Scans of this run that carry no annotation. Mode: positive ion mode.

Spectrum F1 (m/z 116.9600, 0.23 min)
strong (>30%): 70.0655 74.9378 75.9356
medium (5-30%): 57.9353 58.9331 59.0735 59.9308 71.0688 72.9374 74.9279 76.9332 92.9481 93.9460 94.9436 100.0244 111.9566 116.9622
weak (<5%): 58.0656 74.0240 82.0139 90.9477 98.9613

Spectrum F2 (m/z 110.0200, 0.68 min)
strong (>30%): 87.0042
medium (5-30%): 69.9344 72.9375 77.9990 88.0041 96.0094
weak (<5%): 90.9480 97.0101

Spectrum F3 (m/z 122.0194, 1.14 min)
strong (>30%): 122.0193
medium (5-30%): 72.9374 97.0077
weak (<5%): 55.9349 60.9869 62.9295 78.9971 79.0181 80.9301 80.9452 84.9599 90.9478 99.0033 103.9557 104.0087 107.0726 113.9631 116.9662 120.0238

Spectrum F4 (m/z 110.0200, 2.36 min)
strong (>30%): 87.0042
medium (5-30%): 69.9344 77.9991 81.0701
weak (<5%): 55.0548 67.0547 70.9421 72.9375 79.0545 88.0042 90.9476 96.0096 97.0098 105.0037

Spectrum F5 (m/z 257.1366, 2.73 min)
strong (>30%): 140.0680 257.1372
medium (5-30%): 67.0547 109.1013 166.9117

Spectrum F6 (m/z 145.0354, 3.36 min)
strong (>30%): 122.0192
medium (5-30%): 84.9598 97.0076 121.9662
weak (<5%): 62.9294 104.0086

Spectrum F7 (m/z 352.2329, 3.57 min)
strong (>30%): 249.1941 292.1996 352.2321
weak (<5%): 101.1335 122.8446

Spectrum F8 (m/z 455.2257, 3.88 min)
strong (>30%): 269.1356
medium (5-30%): 57.9579 96.0184 169.0479 197.0776 242.8844 281.1425 319.2160 379.1731 423.2350
weak (<5%): 71.8817

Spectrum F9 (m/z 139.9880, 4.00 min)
strong (>30%): 74.0968 116.9721
medium (5-30%): 56.9654 57.9354 98.9613
weak (<5%): 67.9353 114.0892 139.9880

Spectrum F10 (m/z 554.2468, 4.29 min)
strong (>30%): 554.2479
medium (5-30%): 59.0717 96.0187 117.8677 211.8863 241.0279 249.8084 305.1367 333.1313 335.1472 363.1433 498.0727 500.2179
weak (<5%): 57.0089 77.8928

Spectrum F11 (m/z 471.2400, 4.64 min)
strong (>30%): 269.1362 295.1514 471.2360
medium (5-30%): 80.9675 96.0187 109.9710 219.0162 281.1346 320.1757

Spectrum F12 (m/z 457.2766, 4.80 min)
strong (>30%): 96.0184 369.1885 457.2781
medium (5-30%): 97.0261 169.0471 188.0300 223.1306 269.1362 370.1922 409.2543
weak (<5%): 60.0443 65.9668 116.0745 156.0393 186.2287 261.0491

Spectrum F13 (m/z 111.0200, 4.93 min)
strong (>30%): 70.9421 70.9582 87.0041 88.0043 97.0096
medium (5-30%): 69.9343 77.9990 88.9524 88.9685 89.0020 96.0093 98.0070
weak (<5%): 55.0548 55.9349 72.9373 90.9478

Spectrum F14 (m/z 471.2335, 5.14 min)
strong (>30%): 333.1734 351.1851 471.2358
medium (5-30%): 198.8627 215.8657 229.0753 369.1960

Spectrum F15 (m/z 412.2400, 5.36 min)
strong (>30%): 183.1336 209.1153 235.1312 237.1103 321.0550 365.1907 366.1973

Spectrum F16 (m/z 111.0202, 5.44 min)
strong (>30%): 87.0041 88.0043 97.0096
medium (5-30%): 55.0548 69.9343 70.9421 70.9582 77.9990 88.9525 88.9685 89.0020 96.0093 98.0072
weak (<5%): 55.9348 67.0546 68.0580 69.0703 72.9375 78.9991 83.0493 83.0857 90.9478 93.0698

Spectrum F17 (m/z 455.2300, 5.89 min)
strong (>30%): 317.1784 335.1891
medium (5-30%): 318.1834 336.1912 353.2006 391.2176 409.2252
weak (<5%): 358.2073

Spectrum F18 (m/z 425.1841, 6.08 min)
strong (>30%): 169.0471 189.0056 199.0255 295.1512 337.1614 351.1488 425.1836
medium (5-30%): 96.0182 97.0260 116.9843 131.0002 140.9846 156.0392 157.0160 169.0159 171.0317 173.0107 174.9899 181.0527 185.0106 188.0290 195.0314 203.0207 213.0422 231.0166 245.0319 269.1358 350.1505

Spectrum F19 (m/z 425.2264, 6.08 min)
strong (>30%): 96.0182 97.0262 131.0004 156.0398 157.0164 167.0375 169.0161 169.0477 170.9955 172.0137 174.9891 183.0315 185.0110 188.0291 189.0058 199.0272 203.0213 213.0426 229.0745 231.0164 245.0315 269.1051 269.1358 273.0635 295.1517 337.1675 351.1470 369.1579

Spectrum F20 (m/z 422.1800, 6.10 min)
strong (>30%): 348.1396 349.1462 367.1566
medium (5-30%): 55.9351 90.9480 259.0639 346.1237 350.1513 366.1605 368.1644
weak (<5%): 72.9375 85.0288 245.0472 271.0637 292.0762 293.0847 331.1366 347.1349 390.1774

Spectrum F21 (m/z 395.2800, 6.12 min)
strong (>30%): 395.2771
weak (<5%): 62.9369 144.1900 212.1701 289.1914

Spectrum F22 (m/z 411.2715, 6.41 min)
strong (>30%): 281.1358 282.1396
medium (5-30%): 169.0471 411.2710
weak (<5%): 61.9610 67.0547 81.0700 93.0701 96.0182 155.0512 223.2260 241.1027 261.2205 370.2970 393.2580

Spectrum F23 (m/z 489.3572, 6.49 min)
strong (>30%): 67.0546 69.0702 81.0701 83.0856 93.0700 95.0856 97.1014 105.0700 107.0857 109.1014 119.0858 121.1012 125.0961 135.1169 151.1119 277.2159 349.1474 453.3360 471.3466 489.3633
medium (5-30%): 79.0545 91.0542 99.0807 131.0857 133.1011 145.1013 177.1276 303.2315

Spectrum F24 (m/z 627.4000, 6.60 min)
strong (>30%): 333.1740 351.1845
medium (5-30%): 369.1959
weak (<5%): 71.0344 97.1012 201.9531 334.1733 352.1888 582.7453

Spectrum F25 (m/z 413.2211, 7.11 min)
strong (>30%): 293.1784 311.1889
medium (5-30%): 312.1927 329.1996 367.2159
weak (<5%): 294.1824

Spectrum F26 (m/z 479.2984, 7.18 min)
strong (>30%): 391.2078 479.2981
medium (5-30%): 79.0158 145.0859 167.0686 247.1308 303.1561 335.2187 392.2124
weak (<5%): 71.0496 79.0543 86.0967 89.0596 95.0853 166.0604 195.1000 223.1299 239.0897 295.1525 317.2100 339.1770 363.2148 379.2095

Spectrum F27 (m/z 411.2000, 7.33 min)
strong (>30%): 131.0003 143.0003 145.0158 153.0211 157.0160 167.0367 171.0315 174.9902 181.0522 185.0109 189.0058 195.0681 199.0263 201.0058 203.0214 215.0214 229.0015 229.0368 243.0163 243.0531 257.0323 271.0478 336.1704 411.2046
medium (5-30%): 140.9846 209.0838 231.0160 337.1706

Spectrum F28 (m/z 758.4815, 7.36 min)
strong (>30%): 184.0735 331.1721
medium (5-30%): 86.0966 363.1641 404.2016
weak (<5%): 60.0813 125.0002 204.0090 330.1653 332.1757 374.1900

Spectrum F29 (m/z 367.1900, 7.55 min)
strong (>30%): 116.9721 158.9952 173.0108 174.9902 177.0057 189.0057 303.1462 321.1573
medium (5-30%): 116.9845 131.0003 140.0001 143.0002 145.0160 157.0160 159.0315 167.0368 169.0520 170.9949 181.0520 185.0110 187.0262 191.0212 199.0265 203.0212 213.0424 285.1354 304.1493 339.1676

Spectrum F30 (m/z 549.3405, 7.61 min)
strong (>30%): 213.0739 549.3405
medium (5-30%): 69.0704 81.0699
weak (<5%): 59.9147

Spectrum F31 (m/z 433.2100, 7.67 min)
strong (>30%): 134.9588 166.9848 194.9798
medium (5-30%): 71.0858 92.9483 150.9895 189.0049 191.0218 195.9825 209.0827 215.0241 233.0340 237.1415 268.9671 313.2718 387.2038
weak (<5%): 57.0702

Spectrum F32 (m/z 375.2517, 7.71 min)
strong (>30%): 293.1784 311.1892 375.2514
medium (5-30%): 195.0990 312.1930 329.2006
weak (<5%): 56.9654 62.9822 235.1317 294.1822 335.1684

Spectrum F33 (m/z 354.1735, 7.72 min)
strong (>30%): 176.9857 187.0065 191.0012 205.0167 313.1469
medium (5-30%): 79.0212 93.0370 95.0159 117.0731 131.0883 132.9954 144.9960 147.0115 159.0116 169.0325 172.9910 173.0271 183.0475 189.0058 197.0631 201.0216 211.0794 215.0374 219.0324 229.0537 311.1293 312.1529 331.1569

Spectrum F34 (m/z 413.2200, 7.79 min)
strong (>30%): 131.0002 157.0159 166.9851 189.0057 195.0679 231.0165 245.0319 259.0475 273.0635 413.2202
medium (5-30%): 116.9846 143.0000 145.0158 153.0210 167.0368 171.0312 174.9904 181.0524 185.0113 199.0264 203.0215 205.0004 209.0836 217.0368 223.0994 233.0320 241.0369 287.0784

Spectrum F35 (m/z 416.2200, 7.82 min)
strong (>30%): 159.0114 233.0116 247.0273 261.0428 262.0448 416.2173
medium (5-30%): 118.9795 132.9958 144.9960 147.0107 155.0168 168.9807 169.0323 176.9859 183.0474 187.0065 191.0012 197.0640 201.0215 205.0171 206.9971 211.0799 219.0330 235.0283 243.0321 248.0310 263.0399 275.0590

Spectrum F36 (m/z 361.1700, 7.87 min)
strong (>30%): 319.1957 320.1974 337.2042
medium (5-30%): 147.9058 282.9686 329.2493 338.2092

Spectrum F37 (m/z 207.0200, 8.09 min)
strong (>30%): 115.9641
medium (5-30%): 133.9747 165.9911 184.0016
weak (<5%): 116.9726 156.9909

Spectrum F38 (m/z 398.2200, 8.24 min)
strong (>30%): 118.9675 118.9801 160.9905 175.0062 176.9855 179.0009 191.0009 315.1618 333.1734 334.1758 351.1838
medium (5-30%): 85.0285 115.9641 132.9958 147.0114 159.0115 169.0324 172.9908 183.0481 187.0060 189.0223 192.0037 197.0637 201.0215 205.0166 316.1671 335.1728 352.1871

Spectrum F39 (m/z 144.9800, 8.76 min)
strong (>30%): 121.9662
medium (5-30%): 62.9295 103.9556
weak (<5%): 120.9650 144.9822

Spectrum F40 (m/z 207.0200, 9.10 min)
strong (>30%): 115.9641
medium (5-30%): 133.9747 165.9910 184.0016
weak (<5%): 113.9637 116.9727 156.9908

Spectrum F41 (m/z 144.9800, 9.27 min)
strong (>30%): 121.9662
medium (5-30%): 62.9295 103.9556
weak (<5%): 144.9821

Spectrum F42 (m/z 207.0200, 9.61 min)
strong (>30%): 115.9641
medium (5-30%): 133.9747 165.9911 184.0025

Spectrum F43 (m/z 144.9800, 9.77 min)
strong (>30%): 121.9662
medium (5-30%): 62.9295 103.9557
weak (<5%): 144.9822

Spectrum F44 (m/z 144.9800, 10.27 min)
strong (>30%): 121.9662
medium (5-30%): 62.9295 103.9557
weak (<5%): 144.9822

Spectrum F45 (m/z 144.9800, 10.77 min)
strong (>30%): 121.9662
medium (5-30%): 62.9295 103.9556
weak (<5%): 144.9824

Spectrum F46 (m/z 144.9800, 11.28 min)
strong (>30%): 121.9663
medium (5-30%): 62.9295 103.9557
weak (<5%): 144.9823

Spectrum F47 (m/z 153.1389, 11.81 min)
strong (>30%): 71.9406 112.9669 153.1388
medium (5-30%): 68.9431 70.9422 70.9583 71.9298 72.9375 89.0022 89.9510 111.9685 118.9433 129.9791 130.9666 130.9775 148.9772
weak (<5%): 88.0044 88.9526 88.9686 90.9477 98.0072 102.9483 142.9670

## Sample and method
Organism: Mus musculus
Instrument: Q Exactive
Study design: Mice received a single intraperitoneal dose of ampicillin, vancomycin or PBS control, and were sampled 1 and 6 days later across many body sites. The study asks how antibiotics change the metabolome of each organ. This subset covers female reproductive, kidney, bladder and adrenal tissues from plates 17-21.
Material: ovary
Extract: methanol-water (1:1)
Sex: female
Method: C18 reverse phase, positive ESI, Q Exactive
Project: ABX 3D Mouse Plates 17-21
MassIVE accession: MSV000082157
